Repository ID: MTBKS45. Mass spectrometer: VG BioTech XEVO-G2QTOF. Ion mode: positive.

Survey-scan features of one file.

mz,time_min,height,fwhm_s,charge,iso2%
746.564,11.02,1.0e3,6,-,-
424.359,11.02,9.8e2,1,-,-
363.311,11.02,1.5e3,2,1,-
146.981,11.02,7.4e2,3,-,-
421.354,11.02,7.3e2,2,-,-
319.288,11.03,8.1e2,1,-,-
703.539,11.03,8.1e2,2,1,-
333.301,11.03,7.3e2,2,-,-
702.537,11.03,2.2e3,3,-,-
659.513,11.03,9.1e2,3,-,-
352.322,11.04,1.5e3,2,-,-
658.511,11.04,2.5e3,4,-,-
614.485,11.05,2.7e3,7,-,-
570.458,11.05,2.9e3,7,1,8
101.071,11.06,1.4e3,10,1,-
591.391,11.06,7.2e2,1,-,-
615.486,11.06,8.6e2,2,-,-
526.432,11.07,3.4e3,7,1,8
571.459,11.07,1.2e3,1,-,-
482.405,11.07,2.8e3,7,-,-
279.095,11.07,1.1e3,7,-,-
438.379,11.07,2.0e3,6,-,-
399.307,11.07,8.7e2,3,-,-
591.390,11.07,7.7e2,1,-,-
146.979,11.07,6.6e2,1,-,-
421.352,11.08,1.3e3,4,-,-
219.177,11.08,9.9e2,2,1,-
377.327,11.08,2.1e3,5,-,-
333.301,11.08,9.9e2,2,-,-
483.410,11.09,1.0e3,3,-,-
394.353,11.09,6.8e2,2,-,-
793.244,11.09,7.1e3,2,1,15
693.179,11.09,8.0e2,1,1,-
333.299,11.10,7.7e2,2,-,-
443.332,11.10,9.4e2,3,1,-
702.540,11.11,1.2e3,1,-,-
635.419,11.12,9.0e2,1,-,-
279.091,11.12,7.2e2,1,-,-
591.389,11.13,1.1e3,5,-,-
438.381,11.14,1.5e3,2,1,-
443.333,11.14,1.3e3,2,-,-
487.360,11.14,8.8e2,3,1,-
459.308,11.14,9.0e2,5,-,-
333.301,11.15,6.9e2,3,-,-
547.369,11.15,8.3e2,0,-,-
415.280,11.15,7.8e2,1,1,-
503.334,11.15,1.0e3,3,-,-
399.308,11.15,1.1e3,2,-,-
443.342,11.16,9.3e2,1,-,-
658.511,11.17,7.9e2,2,-,-
620.264,11.18,2.4e3,3,-,-
256.264,11.19,1.2e3,2,1,-
621.272,11.19,1.1e4,2,1,9
399.310,11.19,7.1e2,1,-,-
659.229,11.19,1.3e3,2,1,18
443.335,11.19,8.5e2,1,-,-
1241.531,11.19,8.2e2,1,1,32
591.387,11.19,7.4e2,8,-,-
679.446,11.20,7.4e2,1,-,-
270.281,11.22,3.3e3,3,-,-
415.280,11.22,7.2e2,3,-,-
282.281,11.23,1.3e4,2,1,-
459.308,11.23,8.8e2,8,-,-
399.308,11.23,8.6e2,2,-,-
443.335,11.23,8.0e2,5,-,-
635.413,11.25,8.0e2,8,-,-
547.360,11.25,7.4e2,4,-,-
279.095,11.26,9.4e2,6,1,-
271.188,11.27,7.9e2,3,-,-
558.096,11.27,1.1e3,2,-,-
536.165,11.27,1.4e3,3,-,-
557.095,11.27,1.7e3,3,-,-
503.337,11.28,9.4e2,2,-,-
537.166,11.28,6.9e2,3,-,-
559.094,11.29,6.7e2,3,-,-
273.169,11.29,9.0e2,10,-,-
415.282,11.29,7.5e2,4,-,-
245.117,11.30,7.4e2,1,-,-
271.189,11.30,9.2e2,4,1,-
547.362,11.30,7.8e2,1,-,-
635.414,11.31,6.4e2,2,-,-
459.309,11.31,8.7e2,7,-,-
271.192,11.32,7.7e2,1,-,-
503.342,11.33,6.7e2,1,-,-
547.363,11.33,7.7e2,5,-,-
503.332,11.33,7.0e2,2,-,-
271.187,11.35,7.8e2,1,-,-
415.283,11.35,1.0e3,5,-,-
273.168,11.35,8.1e2,3,-,-
245.115,11.36,7.9e2,3,-,-
271.190,11.36,8.4e2,1,-,-
229.141,11.37,6.6e2,2,-,-
287.165,11.38,9.9e2,2,-,-
271.189,11.39,8.3e2,3,-,-
338.343,11.39,2.6e3,3,-,-
423.307,11.39,1.4e3,4,-,-
406.331,11.39,1.0e3,3,-,-
422.304,11.40,5.2e3,4,-,-
384.349,11.40,1.2e3,2,1,-
424.306,11.40,7.0e2,2,-,-
287.162,11.41,9.5e2,1,-,-
279.095,11.41,6.9e2,5,-,-
273.169,11.41,7.4e2,2,-,-
245.116,11.41,7.7e2,4,-,-
375.215,11.42,1.0e3,9,1,-
287.165,11.43,9.4e2,1,-,-
271.190,11.43,8.4e2,1,-,-
279.095,11.43,7.7e2,3,-,-
245.118,11.44,7.1e2,1,-,-
375.218,11.44,9.5e2,4,-,-
287.164,11.45,1.1e3,3,-,-
245.114,11.45,7.3e2,1,-,-
273.172,11.46,9.7e2,2,-,-
245.118,11.47,8.3e2,3,-,-
287.162,11.49,1.1e3,6,-,-
429.238,11.50,7.0e2,4,-,-
647.253,11.53,1.1e3,2,-,-
245.116,11.53,7.9e2,4,-,-
607.292,11.53,1.7e4,2,1,9
645.249,11.53,5.6e3,2,1,-
606.285,11.55,9.3e2,1,-,-
279.095,11.55,7.2e2,4,-,-
273.168,11.56,8.3e2,8,-,-
245.119,11.58,7.4e2,1,-,-
284.296,11.59,1.2e3,2,-,-
271.189,11.59,8.9e2,9,-,-
273.171,11.59,6.4e2,2,-,-
245.116,11.60,9.3e2,8,-,-
279.093,11.62,6.9e2,8,-,-
146.981,11.62,6.6e2,1,-,-
375.216,11.63,7.3e2,6,-,-
289.143,11.63,7.3e2,1,-,-
287.163,11.65,1.0e3,13,-,-
273.168,11.65,7.5e2,2,-,-
233.079,11.67,6.9e2,3,-,-
413.267,11.69,3.3e3,3,-,-
149.024,11.69,2.4e3,2,-,-
803.535,11.69,6.6e2,1,-,-
429.241,11.69,1.6e4,3,-,-
819.516,11.69,9.8e2,1,1,20
391.285,11.69,8.2e3,3,1,-
279.160,11.69,1.1e3,2,-,-
167.034,11.69,9.8e2,3,-,-
431.242,11.69,2.5e3,3,1,-
803.547,11.69,7.9e2,1,-,-
430.244,11.70,4.5e3,3,-,-
414.269,11.70,1.0e3,2,-,-
271.191,11.73,6.4e2,2,-,-
409.273,11.73,4.9e3,2,1,11
393.298,11.73,2.2e3,2,1,-
371.316,11.73,1.9e3,2,-,-
410.273,11.74,1.2e3,1,-,-
413.266,11.75,9.8e2,3,-,-
430.239,11.76,9.8e2,2,-,-
393.295,11.79,6.8e2,1,-,-
279.096,11.80,7.1e2,2,-,-
271.190,11.80,8.4e2,4,-,-
375.215,11.81,7.7e2,8,-,-
234.020,11.82,8.6e2,5,1,-
287.163,11.84,1.0e3,9,-,-
101.071,11.84,8.0e2,8,-,-
375.213,11.86,7.3e2,6,-,-
245.115,11.86,6.6e2,3,-,-
229.142,11.86,7.6e2,2,-,-
273.168,11.87,9.3e2,6,-,-
287.161,11.89,6.6e2,1,-,-
245.116,11.89,7.7e2,3,-,-
234.019,11.95,7.4e2,2,-,-
287.159,11.95,7.8e2,1,-,-
196.065,11.96,7.2e2,2,-,-
287.164,11.96,8.8e2,1,-,-
457.271,11.97,7.0e2,3,-,-
273.172,11.98,7.2e2,1,-,-
273.169,12.00,8.5e2,1,-,-
287.163,12.00,8.3e2,3,-,-
457.271,12.01,8.7e2,4,-,-
273.168,12.03,7.7e2,3,-,-
375.216,12.06,8.9e2,2,-,-
245.118,12.06,6.7e2,5,-,-
338.342,12.06,7.2e3,2,1,4
234.019,12.08,6.8e2,3,-,-
271.186,12.08,7.0e2,1,-,-
271.189,12.11,9.6e2,9,-,-
279.094,12.11,8.5e2,4,-,-
287.161,12.12,8.2e2,2,-,-
245.116,12.13,7.7e2,5,-,-
271.186,12.14,8.1e2,1,-,-
287.163,12.15,1.1e3,3,-,-
273.168,12.21,8.6e2,6,-,-
279.094,12.22,7.6e2,7,-,-
631.114,12.35,1.3e3,4,-,-
273.168,12.35,8.8e2,5,-,-
633.118,12.35,7.1e2,2,-,-
632.115,12.36,7.0e2,2,-,-
624.202,12.36,7.8e2,1,-,-
610.184,12.36,1.2e3,4,-,-
624.194,12.37,9.1e2,1,-,-
245.117,12.37,6.7e2,3,-,-
375.214,12.38,6.5e2,2,-,-
271.189,12.39,1.1e3,16,-,-
273.167,12.43,8.7e2,3,-,-
215.126,12.44,6.7e2,15,-,-
271.189,12.49,1.1e3,10,1,-
273.167,12.52,9.3e2,5,-,-
245.115,12.55,6.4e2,6,-,-
101.070,12.56,7.3e2,1,-,-
204.018,12.57,6.6e2,1,-,-
234.015,12.58,1.1e3,2,-,-
190.988,12.58,9.7e2,2,-,-
103.956,12.58,9.6e2,3,-,-
232.015,12.58,1.8e3,3,-,-
146.980,12.58,2.7e3,3,-,-
182.191,12.58,8.6e2,3,1,-
144.982,12.58,5.9e3,3,-,-
234.019,12.60,7.4e2,1,-,-
112.087,12.61,1.3e3,3,-,-
102.128,12.61,6.9e2,2,-,-
271.188,12.63,1.3e3,6,-,-
273.168,12.63,1.0e3,6,-,-
229.142,12.64,9.8e2,4,1,-
215.127,12.64,7.7e2,1,-,-
287.163,12.66,8.3e2,5,-,-
273.168,12.68,8.7e2,3,-,-
274.876,12.69,7.0e2,1,-,-
245.115,12.69,6.7e2,2,-,-
287.162,12.72,7.5e2,5,-,-
206.885,12.72,7.9e2,2,-,-
274.873,12.72,6.9e2,2,-,-
274.876,12.74,6.7e2,0,-,-
274.873,12.75,7.4e2,1,-,-
279.094,12.75,8.6e2,9,-,-
368.300,12.75,6.6e2,4,1,-
122.924,12.76,1.3e3,5,-,-
206.887,12.76,7.1e2,5,-,-
429.247,12.76,6.8e2,1,1,-
429.235,12.77,6.9e2,1,-,-
144.983,12.78,3.1e3,1,-,-
184.986,12.78,3.8e4,1,1,44
140.996,12.78,1.1e4,1,1,42
143.960,12.78,8.7e3,1,-,-
139.988,12.78,7.8e3,2,-,-
141.984,12.78,3.5e3,1,-,-
145.955,12.78,3.1e3,1,-,-
188.979,12.78,2.7e3,1,-,-
104.107,12.78,1.5e3,1,-,-
99.969,12.78,8.6e2,1,-,-
190.979,12.78,7.1e2,1,-,-
196.065,12.78,1.5e3,1,-,-
291.889,12.79,1.9e3,1,1,81
224.990,12.79,8.3e2,1,-,-
354.932,12.79,6.6e2,1,-,-
302.897,12.79,1.5e3,1,-,-
343.922,12.79,9.9e2,1,-,-
109.521,12.79,9.4e2,1,-,-
181.991,12.79,8.6e2,1,-,-
111.020,12.79,3.9e4,2,-,-
112.018,12.79,1.6e4,2,-,-
111.521,12.79,4.7e3,2,-,-
223.990,12.79,4.4e3,3,-,-
112.519,12.79,2.7e3,1,-,-
113.017,12.79,2.6e3,2,-,-
175.119,12.79,2.5e3,2,-,-
130.050,12.79,1.3e3,1,-,-
131.534,12.79,1.2e3,1,-,-
156.990,12.79,9.6e2,1,-,-
137.965,12.79,7.8e2,3,-,-
147.077,12.79,7.7e2,1,-,-
302.900,12.79,1.4e3,1,1,65
100.510,12.79,1.2e3,1,-,-
146.980,12.79,1.1e3,2,-,-
306.893,12.79,9.0e2,1,-,-
148.972,12.79,7.1e2,2,-,-
114.017,12.79,7.0e2,1,-,-
201.976,12.79,6.8e2,2,-,-
182.963,12.80,3.6e3,3,-,-
343.926,12.80,7.2e2,2,-,-
183.963,12.80,7.0e2,2,-,-
300.898,12.80,1.1e3,1,-,-
178.991,12.80,1.0e3,2,-,-
224.991,12.80,9.3e2,2,-,-
153.960,12.80,8.8e2,3,-,-
271.897,12.80,8.7e2,3,-,-
299.893,12.80,1.5e3,3,-,-
195.994,12.80,1.3e3,4,-,-
154.967,12.80,1.3e3,3,-,-
130.053,12.80,7.7e2,1,-,-
186.957,12.80,5.0e3,10,-,-
303.886,12.81,1.2e3,2,-,-
149.988,12.81,8.1e2,1,-,-
199.986,12.81,1.3e3,1,-,-
270.889,12.81,1.1e3,1,-,-
275.889,12.81,6.7e2,2,-,-
149.957,12.82,7.3e2,4,-,-
153.983,12.82,6.8e2,4,-,-
180.991,12.82,6.7e2,2,-,-
183.988,12.82,9.3e2,2,-,-
128.951,12.83,1.5e3,10,-,-
169.978,12.83,1.3e3,7,-,-
137.988,12.84,1.9e3,8,-,-
258.888,12.84,1.0e3,3,-,-
158.962,12.84,1.2e4,15,-,-
109.022,12.85,1.2e3,9,-,-
199.988,12.85,1.7e3,4,-,-
182.986,12.85,7.9e3,14,1,-
299.891,12.85,1.2e3,2,-,-
258.886,12.85,1.0e3,1,-,-
142.961,12.85,7.2e2,4,-,-
110.020,12.85,1.5e4,13,-,-
139.990,12.85,6.6e2,1,-,-
287.890,12.86,1.1e3,4,-,-
328.892,12.86,9.4e2,2,-,-
110.521,12.86,2.4e3,11,-,-
300.898,12.86,1.5e3,4,1,22
200.996,12.86,6.7e2,2,-,-
223.987,12.87,1.1e3,1,-,-
172.957,12.88,1.8e3,1,-,-
174.954,12.88,8.4e2,2,-,-
156.967,12.88,1.2e3,8,-,-
299.896,12.88,7.1e2,1,-,-
199.978,12.89,6.3e3,2,-,-
201.977,12.89,1.8e3,1,1,40
275.889,12.89,1.4e3,2,-,-
176.960,12.89,6.5e2,1,-,-
217.988,12.90,8.5e2,1,-,-
172.956,12.90,8.4e2,1,1,-
512.823,12.90,7.2e2,1,-,-
171.993,12.91,1.4e3,11,1,-
127.458,12.91,6.7e2,1,-,-
147.971,12.92,2.5e3,11,1,-
130.967,12.92,3.5e3,14,1,-
258.887,12.93,1.5e3,8,1,-
113.964,12.94,4.1e3,16,-,-
154.991,12.94,3.6e3,12,1,7
159.966,12.94,1.6e3,11,1,-
304.893,12.94,6.7e2,1,-,-
126.972,12.94,9.2e2,4,-,-
199.988,12.95,1.3e3,6,-,-
200.994,12.95,7.6e2,1,-,-
141.959,12.96,9.6e3,25,-,-
142.961,12.97,7.7e2,7,-,-
287.890,12.97,1.7e3,5,-,-
139.963,12.98,8.2e2,7,-,-
200.996,13.00,6.8e2,1,-,-
159.971,13.00,6.7e2,1,-,-
199.989,13.04,8.4e2,2,-,-
199.987,13.07,6.5e2,1,-,-
111.020,13.17,8.5e2,3,-,-
159.969,13.30,1.3e3,32,-,-
113.967,13.57,6.7e2,1,-,-
186.957,13.59,7.1e2,5,-,-
186.956,13.74,7.0e2,1,-,-
159.968,14.08,6.9e2,5,-,-
159.971,14.12,6.6e2,2,-,-
159.970,14.21,6.5e2,4,-,-
135.946,14.21,7.3e2,1,-,-
186.958,14.39,6.5e2,4,-,-
159.969,14.56,6.7e2,4,1,-
186.957,14.65,7.2e2,10,-,-
